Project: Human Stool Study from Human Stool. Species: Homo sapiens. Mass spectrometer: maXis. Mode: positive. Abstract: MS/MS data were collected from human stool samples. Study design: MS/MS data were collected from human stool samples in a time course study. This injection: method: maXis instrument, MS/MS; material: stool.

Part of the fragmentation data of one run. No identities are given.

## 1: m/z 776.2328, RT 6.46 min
595.3524(2)
284.1879(2)
265.1639(2)
232.1289(2)
221.1402(14)
219.1286(6)
199.1287(5)
190.1223(4)
180.1036(2)
178.1188(6)
177.1148(42)
175.0973(9)
168.1074(6)
166.0922(2)
165.0809(2)
159.1016(4)
155.1006(17)
155.0706(2)
146.0957(40)
144.0795(2)
134.0911(7)
133.0878(100)
131.0711(5)
124.0829(40)
117.0915(7)
115.0754(4)
113.0612(3)
111.0744(3)
102.0693(39)
89.0612(3)

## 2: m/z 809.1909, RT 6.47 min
309.1712(2)
265.1483(4)
221.1247(13)
219.1086(3)
199.1126(6)
190.1078(4)
178.1042(4)
177.1012(59)
175.0853(9)
168.0963(12)
161.1067(2)
159.0920(4)
155.0893(22)
146.0849(28)
144.0674(2)
134.0809(6)
133.0783(100)
131.0623(7)
124.0732(41)
117.0845(8)
115.0684(4)
113.0535(4)
111.0666(3)
102.0618(45)

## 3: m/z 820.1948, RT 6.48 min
265.1477(4)
243.1357(2)
221.1245(14)
219.1093(4)
199.1131(8)
190.1071(4)
178.1044(4)
177.1012(62)
175.0847(7)
168.0960(11)
166.0796(2)
161.1073(2)
159.0918(4)
155.0891(23)
146.0847(31)
144.0686(3)
134.0813(6)
133.0782(100)
131.0617(7)
124.0735(38)
117.0840(7)
115.0685(3)
113.0529(5)
111.0662(3)
102.0620(39)

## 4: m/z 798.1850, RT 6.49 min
351.1766(2)
309.1730(5)
303.1526(3)
283.1587(3)
267.1635(3)
265.1471(7)
243.1367(3)
223.1410(2)
221.1248(14)
219.1085(5)
204.0584(3)
201.1044(2)
199.1105(10)
190.1081(5)
180.0940(3)
178.1036(9)
177.1007(69)
175.0859(10)
168.0961(10)
166.0788(3)
164.0862(3)
161.1073(3)
159.0918(3)
157.0771(4)
155.0885(27)
146.0844(37)
144.0695(6)
134.0816(8)
133.0779(100)
131.0623(11)
124.0733(49)
117.0831(8)
115.0705(3)
113.0518(8)
111.0659(6)
102.0618(48)

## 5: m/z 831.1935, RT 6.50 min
265.1447(5)
221.1221(14)
219.1059(3)
199.1102(8)
190.1066(5)
178.1023(4)
177.0993(60)
175.0829(10)
168.0947(12)
166.0791(2)
159.0901(6)
155.0879(22)
146.0830(29)
144.0658(3)
134.0802(6)
133.0768(100)
131.0605(7)
124.0721(39)
117.0827(7)
115.0674(2)
113.0514(4)
111.0650(4)
102.0610(46)

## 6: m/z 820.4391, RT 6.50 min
309.1646(2)
265.1449(3)
243.1331(3)
222.1217(3)
221.1221(14)
219.1083(4)
199.1106(7)
190.1066(4)
178.1029(4)
177.0990(60)
175.0840(11)
168.0940(14)
166.0781(3)
161.1055(3)
159.0897(5)
155.0876(25)
146.0834(28)
134.0796(7)
133.0761(100)
131.0600(6)
125.0726(2)
124.0719(42)
117.0827(6)
115.0680(2)
113.0513(6)
111.0660(5)
102.0605(40)

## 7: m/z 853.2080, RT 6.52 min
309.1670(3)
265.1453(4)
243.1344(2)
221.1227(13)
219.1072(4)
199.1109(8)
190.1065(5)
178.1032(4)
177.1001(57)
175.0842(9)
168.0948(13)
166.0786(3)
161.1058(3)
159.0909(4)
157.0748(3)
155.0886(19)
146.0837(33)
144.0672(2)
134.0801(7)
133.0771(100)
131.0609(7)
124.0723(38)
117.0833(7)
115.0676(3)
113.0523(6)
111.0656(3)
102.0611(39)

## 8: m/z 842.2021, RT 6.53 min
309.1696(4)
265.1465(4)
221.1231(14)
219.1052(4)
212.1166(2)
199.1114(8)
190.1040(3)
188.0879(3)
178.1029(5)
177.0999(62)
176.0886(2)
175.0832(9)
168.0946(17)
166.0771(2)
161.1069(3)
159.0911(5)
157.0748(4)
155.0886(22)
146.0831(28)
144.0670(2)
134.0800(7)
133.0771(100)
131.0614(8)
125.0749(2)
124.0724(50)
117.0830(8)
115.0656(3)
113.0520(5)
111.0649(5)
102.0611(38)

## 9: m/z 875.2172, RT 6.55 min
309.1695(2)
265.1448(5)
243.1339(2)
221.1224(16)
219.1074(4)
212.1193(2)
199.1105(8)
190.1054(5)
178.1031(4)
177.0996(59)
175.0836(12)
168.0945(12)
166.0783(3)
161.1052(3)
159.0900(4)
157.0742(2)
155.0878(22)
146.0833(32)
144.0664(3)
134.0797(5)
133.0770(100)
131.0611(10)
124.0723(38)
117.0832(8)
115.0676(4)
113.0521(5)
111.0658(3)
102.0610(37)

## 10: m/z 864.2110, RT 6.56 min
309.1701(3)
265.1462(5)
243.1342(3)
221.1222(18)
219.1068(5)
212.1189(2)
199.1109(9)
190.1066(5)
188.0903(4)
180.0910(2)
178.1019(5)
177.0995(65)
175.0835(12)
168.0948(15)
166.0771(4)
161.1066(3)
159.0887(6)
157.0745(3)
155.0876(21)
146.0832(35)
144.0663(3)
134.0801(6)
133.0768(100)
131.0605(9)
125.0749(2)
124.0720(41)
117.0827(10)
115.0675(4)
113.0512(5)
102.0607(47)
89.0536(2)

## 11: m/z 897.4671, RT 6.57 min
309.1643(3)
265.1420(5)
243.1316(2)
221.1188(14)
219.1048(5)
212.1126(4)
199.1077(7)
190.1042(6)
188.0870(2)
178.0995(5)
177.0973(60)
175.0812(9)
168.0928(11)
166.0754(4)
161.1040(3)
159.0879(4)
157.0719(3)
155.0859(19)
146.0811(29)
144.0647(4)
134.0781(6)
133.0750(100)
131.0594(8)
124.0705(38)
117.0813(9)
115.0657(3)
113.0502(6)
111.0645(3)
102.0593(28)

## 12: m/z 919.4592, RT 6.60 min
353.1766(3)
309.1578(5)
265.1360(7)
243.1258(3)
221.1154(19)
219.0983(6)
212.1111(3)
210.0938(3)
201.0894(3)
199.1038(8)
190.0998(5)
188.0821(3)
178.0972(6)
177.0938(67)
175.0775(12)
168.0889(11)
166.0723(5)
161.0988(3)
159.0841(7)
157.0691(3)
155.0824(23)
146.0783(29)
144.0612(5)
134.0751(8)
133.0722(100)
131.0562(10)
124.0679(40)
117.0793(9)
115.0638(3)
113.0478(6)
111.0610(3)
102.0574(31)
89.0505(2)

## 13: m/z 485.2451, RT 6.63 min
481.2109(7)
447.2010(7)
438.1996(6)
393.1642(6)
337.1360(7)
271.1707(8)
265.1411(7)
255.1910(7)
233.0451(7)
221.1145(9)
209.0682(8)
196.0666(12)
184.0526(16)
180.0836(19)
177.0939(45)
174.0523(15)
171.0970(9)
161.0777(7)
161.0478(7)
160.0277(7)
155.0840(26)
152.0428(10)
147.0173(6)
146.0769(40)
139.0373(15)
138.0164(10)
137.0525(8)
134.0765(12)
133.0721(100)
131.0456(11)
124.0672(30)
117.0768(8)
115.0654(7)
111.0621(12)
104.1088(9)
102.0578(44)

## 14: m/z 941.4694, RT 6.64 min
353.1802(3)
327.1651(2)
309.1601(5)
265.1360(6)
243.1238(4)
232.1008(4)
221.1147(18)
219.0979(4)
212.1100(4)
203.1017(4)
201.0902(4)
199.1021(9)
190.1006(9)
188.0814(6)
180.0801(5)
179.1071(3)
178.0972(5)
177.0930(62)
175.0774(9)
168.0887(16)
166.0723(7)
161.0993(3)
159.0849(4)
157.0712(3)
155.0826(18)
146.0783(35)
144.0622(9)
134.0754(7)
133.0718(100)
131.0563(12)
124.0676(46)
117.0789(11)
115.0647(3)
113.0485(8)
111.0622(5)
102.0568(36)

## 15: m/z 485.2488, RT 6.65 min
437.1967(9)
371.1690(5)
289.1235(5)
233.0461(9)
229.1626(5)
221.1188(6)
195.0520(7)
190.1105(6)
188.0783(8)
186.0639(5)
184.0543(27)
181.0827(8)
180.0824(8)
177.0937(42)
175.0866(6)
175.0768(7)
174.0533(8)
173.1148(6)
168.0875(10)
159.0961(7)
155.0846(25)
147.0233(6)
146.0784(16)
145.0842(7)
139.0390(10)
137.0472(7)
134.0771(10)
133.0725(100)
131.0573(8)
126.0787(7)
124.0688(56)
121.0885(5)
117.0781(6)
111.0634(7)
104.0966(5)
102.0575(65)

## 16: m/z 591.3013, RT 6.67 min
470.2162(17)
469.2020(4)
466.1902(8)
437.1928(7)
345.1505(12)
344.1377(9)
343.1347(6)
331.1382(4)
301.1241(12)
221.1161(14)
199.1038(4)
187.0630(4)
180.0839(20)
178.0968(5)
177.0936(47)
175.0795(8)
174.0556(5)
168.0885(15)
166.0733(18)
161.0977(5)
160.0309(11)
159.0867(5)
155.0842(16)
146.0788(34)
144.0618(10)
138.0208(5)
137.0519(4)
134.0783(7)
133.0729(100)
126.0773(5)
124.0679(46)
117.0789(5)
115.0635(4)
111.0612(6)
102.0582(55)
89.0523(5)

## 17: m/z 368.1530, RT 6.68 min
368.1525(49)
323.1509(11)
322.1516(48)
309.1388(11)
308.1364(50)
262.1345(30)
219.1021(7)
218.0295(7)
212.0511(7)
192.0132(11)
187.1303(16)
185.1146(8)
173.1132(9)
161.1163(17)
160.0240(8)
158.0103(7)
146.0112(15)
145.0838(12)
137.0304(9)
133.9970(7)
133.0869(14)
133.0005(9)
131.9984(100)
131.0716(17)
131.0043(11)
129.0554(7)
123.0165(7)
121.0867(7)
119.0739(26)
117.0574(14)
116.0582(13)
114.0432(8)
107.0741(10)
105.0616(9)
97.0015(8)
93.0597(10)

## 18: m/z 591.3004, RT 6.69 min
569.2575(3)
481.2115(4)
470.2192(8)
437.1924(5)
393.1703(3)
349.1493(3)
301.1249(5)
283.1473(4)
265.1386(4)
221.1165(12)
199.1055(5)
196.0659(4)
190.1006(6)
188.0841(4)
180.0845(8)
178.0987(5)
177.0946(52)
175.0770(6)
174.0537(5)
168.0900(10)
166.0726(9)
160.0299(3)
159.0858(6)
155.0836(17)
152.0443(3)
146.0795(28)
144.0621(12)
137.0510(4)
134.0760(9)
133.0730(100)
131.0545(6)
124.0687(39)
117.0795(6)
115.0639(4)
113.0485(4)
102.0577(56)

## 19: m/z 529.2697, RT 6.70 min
491.7190(8)
447.1900(8)
393.1747(10)
375.1570(9)
331.1395(8)
315.1263(8)
262.0935(8)
239.0941(9)
226.0714(11)
221.1174(21)
199.1044(9)
195.0992(9)
190.1050(16)
180.0850(16)
178.1019(11)
177.0946(47)
175.0756(10)
168.0884(20)
166.0712(8)
160.0306(8)
155.0842(14)
152.0458(11)
146.0791(39)
144.0591(16)
143.0780(8)
139.0189(9)
138.0183(11)
137.0473(22)
134.0771(12)
133.0731(97)
131.0521(7)
124.0682(56)
115.0642(12)
111.0632(12)
103.0584(8)
102.0582(100)

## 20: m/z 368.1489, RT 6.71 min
368.1486(30)
324.1504(10)
323.1442(10)
322.1502(28)
309.1443(14)
308.1336(36)
304.1423(9)
262.1346(23)
262.0209(10)
219.0969(12)
204.1528(13)
192.0088(19)
185.1134(12)
180.0772(9)
177.0339(12)
161.1126(17)
160.0270(10)
148.0313(16)
146.0099(18)
145.0871(13)
145.0137(10)
140.0402(14)
137.0332(9)
136.0942(9)
135.1059(8)
133.0837(8)
132.9998(14)
131.9967(100)
131.0705(15)
131.0044(8)
119.0718(15)
117.0580(28)
116.0577(9)
114.0556(8)
113.0317(11)
105.0568(17)

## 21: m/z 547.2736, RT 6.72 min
545.2452(8)
481.2027(12)
426.2233(5)
421.1923(9)
420.1848(8)
300.1483(17)
262.0944(5)
259.0559(6)
255.1531(6)
221.1112(10)
212.1095(5)
196.0651(11)
190.1035(9)
186.0630(6)
182.0406(7)
180.0818(10)
179.1070(6)
177.0921(68)
174.0558(9)
168.0840(11)
155.0814(21)
152.0420(9)
147.0198(5)
146.0771(30)
144.0610(13)
138.0213(7)
135.0801(5)
134.0747(5)
133.0714(100)
131.0589(6)
124.0677(44)
117.0755(5)
113.0458(8)
111.0606(16)
103.0418(6)
102.0564(47)

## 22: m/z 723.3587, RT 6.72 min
701.3179(4)
613.2687(5)
309.1529(4)
309.1122(16)
265.1299(5)
254.1134(6)
243.0918(5)
240.0867(5)
232.1006(4)
221.1152(18)
219.0924(4)
210.0933(10)
199.1026(6)
192.0813(5)
190.0981(9)
188.0824(16)
182.0382(7)
180.0821(17)
178.0973(6)
177.0926(62)
175.0741(8)
168.0876(17)
166.0714(29)
160.0290(6)
159.0844(4)
155.0805(13)
146.0779(35)
144.0611(28)
143.0480(4)
134.0760(6)
133.0712(100)
131.0533(5)
124.0674(43)
117.0777(7)
113.0477(7)
102.0570(41)

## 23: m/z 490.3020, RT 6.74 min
490.3024(46)
473.2969(4)
472.2933(15)
432.2913(4)
431.2890(31)
430.2878(100)
413.2813(9)
412.2780(23)
401.2632(4)
394.2677(4)
384.2560(7)
383.2544(31)
274.1963(9)
273.1927(43)
256.1886(7)
255.1838(33)
179.0879(5)
178.1044(8)
173.1139(3)
166.0751(3)
165.0741(7)
164.0887(4)
163.0968(3)
161.1154(13)
161.0787(5)
159.1008(4)
147.1006(5)
140.0938(4)
135.1014(4)
135.0643(3)
133.0717(4)
121.0884(3)
121.0533(4)
119.0730(3)
102.0571(3)
100.0664(3)

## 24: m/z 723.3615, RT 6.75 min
701.3185(3)
657.2977(4)
569.2524(4)
525.2352(4)
507.2179(4)
481.2134(4)
437.1918(6)
393.1714(5)
349.1465(4)
331.1388(4)
265.1360(4)
232.1031(5)
221.1148(15)
210.0933(8)
199.1043(7)
190.0997(7)
188.0828(11)
180.0819(4)
178.0959(8)
177.0934(62)
175.0769(7)
168.0884(18)
166.0723(20)
159.0842(5)
155.0823(20)
146.0786(41)
144.0614(28)
137.0485(5)
134.0750(6)
133.0721(100)
131.0554(7)
124.0680(33)
117.0787(6)
115.0638(4)
113.0475(5)
102.0574(53)

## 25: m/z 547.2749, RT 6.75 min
525.2314(4)
481.2115(6)
437.1870(4)
422.2009(5)
420.1778(4)
393.1673(5)
240.0876(5)
233.0456(3)
221.1145(8)
199.1048(4)
196.0669(5)
190.0997(5)
188.0839(6)
180.0832(4)
178.0989(7)
177.0939(50)
175.0751(8)
174.0549(5)
168.0896(10)
166.0721(10)
160.0282(5)
159.0816(4)
155.0816(17)
152.0442(4)
146.0787(22)
144.0617(8)
139.0382(4)
138.0163(3)
134.0749(9)
133.0719(100)
131.0524(4)
124.0681(40)
117.0795(10)
115.0630(5)
113.0490(4)
102.0574(50)

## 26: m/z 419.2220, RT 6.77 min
417.3229(100)
417.2346(19)
416.3160(87)
401.1580(16)
399.9526(16)
391.1923(16)
377.1128(18)
361.1643(17)
318.1063(16)
295.1203(100)
273.1984(25)
255.1919(22)
244.0892(19)
239.0988(18)
231.1062(31)
230.1020(68)
209.0755(17)
207.0751(86)
206.0646(27)
205.0651(31)
197.0764(16)
195.0992(16)
192.0628(21)
190.0499(17)
185.0928(27)
181.0293(19)
180.0657(18)
171.0540(27)
162.1217(16)
161.1201(48)
160.0604(16)
150.0793(23)
133.0877(20)
130.0536(17)
127.0415(17)
121.0921(16)

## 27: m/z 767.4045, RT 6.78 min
657.3063(10)
481.2214(8)
437.1966(10)
332.1518(8)
331.1462(7)
309.1735(7)
265.1430(7)
254.1212(15)
232.1101(16)
221.1194(26)
210.0992(20)
201.0938(9)
199.1105(8)
199.0784(9)
190.1029(10)
188.0865(24)
180.0880(14)
178.1026(10)
177.0975(85)
175.0806(10)
168.0931(19)
166.0758(35)
160.0322(8)
159.0887(7)
157.0710(8)
155.0858(27)
146.0817(38)
144.0649(57)
134.0780(15)
133.0756(100)
131.0574(9)
124.0706(55)
117.0802(16)
113.0510(9)
111.0660(7)
102.0596(37)

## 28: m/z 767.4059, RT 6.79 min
745.3629(7)
683.3318(5)
569.2755(6)
437.1974(8)
331.1551(8)
289.1372(5)
265.1441(10)
254.1221(6)
243.1264(6)
243.1019(5)
232.1102(9)
221.1205(19)
210.0990(12)
199.1096(8)
190.1050(11)
188.0876(18)
187.0807(6)
180.0902(6)
178.1004(9)
177.0986(68)
175.0816(12)
174.0609(5)
168.0925(12)
166.0777(36)
155.0885(21)
146.0832(30)
144.0663(43)
137.0518(7)
134.0792(6)
133.0758(100)
131.0575(7)
124.0719(42)
117.0820(9)
113.0513(8)
111.0664(8)
102.0608(38)

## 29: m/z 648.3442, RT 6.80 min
613.2890(3)
551.2648(3)
525.2469(4)
481.2281(3)
437.2050(3)
393.1821(4)
349.1595(3)
287.1263(3)
265.1431(5)
221.1218(12)
219.1060(3)
210.1009(4)
199.1094(4)
196.0712(3)
190.1035(3)
188.0877(6)
180.0893(3)
178.1015(5)
177.0988(58)
175.0814(6)
168.0943(10)
166.0766(16)
160.0327(3)
159.0869(4)
155.0871(16)
146.0826(36)
144.0655(19)
134.0794(9)
133.0765(100)
131.0605(5)
124.0717(49)
117.0827(7)
115.0675(3)
113.0518(3)
111.0643(6)
102.0606(49)

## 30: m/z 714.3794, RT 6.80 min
701.3446(4)
657.3245(5)
613.2981(4)
525.2509(4)
393.1800(4)
353.1821(6)
336.1387(4)
262.1071(5)
254.1261(6)
232.1129(10)
221.1206(17)
219.1034(4)
210.1002(11)
199.1097(6)
193.0978(6)
190.1043(9)
188.0891(14)
180.0869(14)
178.1007(8)
177.0982(54)
175.0798(5)
168.0941(15)
166.0783(24)
164.0840(5)
160.0337(6)
159.0902(6)
155.0868(21)
146.0827(33)
144.0658(38)
134.0805(9)
133.0759(100)
131.0590(8)
124.0715(43)
117.0824(8)
113.0526(6)
102.0607(43)

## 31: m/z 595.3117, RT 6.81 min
595.3068(30)
593.2890(7)
525.2552(9)
481.2294(8)
471.2362(14)
470.2331(55)
345.1562(36)
303.1484(23)
301.1360(7)
221.1225(14)
210.1026(9)
196.0704(7)
190.1063(10)
188.0905(10)
181.0930(10)
180.0894(69)
179.1073(9)
178.1030(8)
177.0989(64)
175.0836(6)
174.0596(10)
168.0947(17)
166.0771(14)
159.0893(9)
155.0869(11)
152.0519(6)
146.0831(45)
144.0668(22)
138.0239(8)
137.0529(6)
134.0798(7)
133.0770(100)
126.0833(8)
124.0721(50)
117.0828(9)
102.0601(58)

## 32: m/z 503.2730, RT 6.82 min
481.2295(13)
469.2081(8)
393.1786(10)
379.2373(13)
370.2100(10)
350.1498(8)
305.1396(10)
277.0845(9)
273.2023(9)
271.1870(9)
261.1100(8)
256.1718(26)
255.1669(100)
215.1613(11)
213.1100(10)
210.1007(10)
199.0774(9)
196.0727(15)
191.1302(8)
182.0403(8)
180.0899(15)
177.1006(33)
174.0586(26)
168.0935(24)
152.0484(14)
147.0257(9)
146.0827(12)
144.0640(10)
139.0433(10)
138.0225(13)
137.0512(23)
135.1095(12)
133.0767(53)
131.0561(10)
124.0726(14)
102.0611(33)

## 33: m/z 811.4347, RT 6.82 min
639.3054(11)
347.1494(11)
293.1671(9)
276.1378(15)
265.1429(10)
251.0646(9)
250.7817(9)
232.1123(21)
221.1229(10)
212.1174(10)
210.0986(22)
201.0943(10)
199.1096(10)
199.0798(15)
190.1082(16)
188.0898(22)
180.0879(21)
178.1013(10)
177.0991(89)
175.0819(14)
168.0945(9)
166.0792(39)
155.0864(15)
152.0585(10)
149.0754(9)
146.0833(44)
145.0706(9)
144.0672(40)
137.0544(13)
134.0795(15)
133.0769(100)
124.0708(50)
122.0580(15)
117.0824(20)
115.0658(9)
102.0601(41)

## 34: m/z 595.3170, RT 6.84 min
595.3129(32)
593.2977(6)
481.2328(6)
471.2421(17)
470.2385(42)
437.2131(6)
393.1924(5)
346.1661(9)
345.1602(38)
344.1555(8)
305.1706(5)
303.1535(18)
284.1212(5)
232.1171(7)
221.1248(9)
196.0732(7)
188.0915(7)
181.0947(11)
180.0911(66)
178.1056(8)
177.1018(60)
175.0847(8)
174.0630(7)
168.0949(10)
166.0795(13)
155.0904(15)
146.0854(28)
144.0686(19)
138.0252(5)
137.0576(5)
134.0826(14)
133.0781(100)
124.0733(46)
117.0842(5)
111.0677(6)
102.0617(69)

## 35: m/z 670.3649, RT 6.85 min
613.2996(5)
481.2285(5)
437.2079(7)
419.1980(4)
393.1817(5)
301.1328(4)
287.1352(5)
232.1144(6)
222.1303(5)
221.1251(12)
219.1101(5)
210.1037(10)
199.1132(4)
195.1098(5)
188.0907(12)
178.1027(6)
177.1016(68)
175.0837(10)
168.0947(15)
166.0799(12)
155.0903(21)
152.0483(4)
146.0850(27)
144.0675(28)
143.0594(4)
137.0542(6)
133.0783(100)
131.0622(7)
126.0838(6)
124.0742(42)
122.0562(4)
117.0836(9)
115.0686(5)
113.0526(4)
111.0665(6)
102.0620(49)

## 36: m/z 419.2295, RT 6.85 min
417.3284(44)
416.3251(33)
344.1624(17)
296.1379(40)
295.1258(100)
294.1190(21)
286.0115(23)
279.1893(16)
276.1085(17)
274.2129(18)
273.2037(19)
235.1043(20)
231.1321(19)
230.1053(24)
225.0880(20)
210.0621(15)
207.0786(37)
202.0195(15)
190.0731(18)
185.1149(19)
184.1086(19)
180.0914(38)
174.0861(21)
173.1194(20)
168.0923(27)
166.0758(32)
161.1258(17)
160.1133(25)
159.1080(16)
149.1319(17)
138.8863(16)
133.0918(18)
130.0566(29)
124.0319(33)
103.0466(22)
99.9916(15)

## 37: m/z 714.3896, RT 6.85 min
551.2750(4)
481.2370(5)
444.1888(5)
396.1113(6)
393.1894(6)
305.1351(5)
287.1292(5)
281.1111(8)
254.1257(7)
232.1163(10)
222.1262(5)
221.1238(10)
218.0831(6)
210.1033(15)
204.0608(6)
199.1112(6)
190.1086(6)
188.0920(16)
180.0921(17)
178.1030(6)
177.1021(46)
175.0802(7)
168.0956(14)
166.0800(17)
160.0373(6)
155.0899(11)
149.0764(5)
146.0849(31)
144.0677(32)
134.0796(11)
133.0780(100)
124.0731(24)
117.0858(7)
115.0664(8)
113.0559(5)
102.0621(33)

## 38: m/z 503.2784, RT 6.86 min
501.3245(27)
501.2600(21)
485.3242(20)
444.2752(18)
379.2433(17)
325.1999(21)
293.1667(18)
283.2004(18)
257.1824(22)
255.1710(88)
233.0546(20)
221.1231(18)
215.1236(18)
196.0741(23)
183.1041(24)
180.0902(35)
179.0925(20)
177.1049(50)
174.0615(21)
171.1040(25)
167.0589(18)
166.0793(34)
161.1206(31)
159.0950(18)
155.0833(26)
152.0482(34)
147.1052(35)
146.0830(23)
137.0529(36)
135.0727(21)
133.0786(100)
131.0561(29)
130.0589(23)
124.0745(45)
105.0631(20)
102.0620(53)

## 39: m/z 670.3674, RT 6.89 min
613.3147(6)
469.2212(7)
393.1905(6)
303.1561(19)
287.1277(7)
283.1638(6)
262.1172(6)
254.1262(7)
232.1165(9)
221.1243(25)
219.1051(6)
210.1029(12)
199.1144(7)
199.0847(12)
193.0987(6)
190.1079(9)
188.0894(14)
180.0916(43)
178.1092(6)
177.1015(75)
175.0859(10)
168.0985(19)
166.0790(18)
159.0925(7)
158.0812(6)
155.0898(25)
146.0859(52)
144.0681(34)
134.0838(6)
133.0788(100)
131.0621(8)
124.0735(48)
117.0847(11)
113.0549(7)
111.0685(8)
102.0620(50)

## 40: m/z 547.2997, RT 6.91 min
547.3014(20)
545.3110(2)
528.0751(4)
510.0676(3)
424.2289(5)
423.2245(29)
422.3109(2)
422.2209(100)
420.2060(3)
404.2058(3)
362.2022(4)
300.1653(2)
299.1613(2)
271.1277(5)
257.1439(2)
256.1382(10)
255.1342(41)
243.1346(3)
221.1260(2)
196.0741(3)
192.1036(2)
188.0889(2)
180.0905(5)
177.1029(8)
166.0797(4)
155.0889(3)
146.0840(7)
144.0707(3)
133.0783(16)
124.0742(7)
102.0616(9)
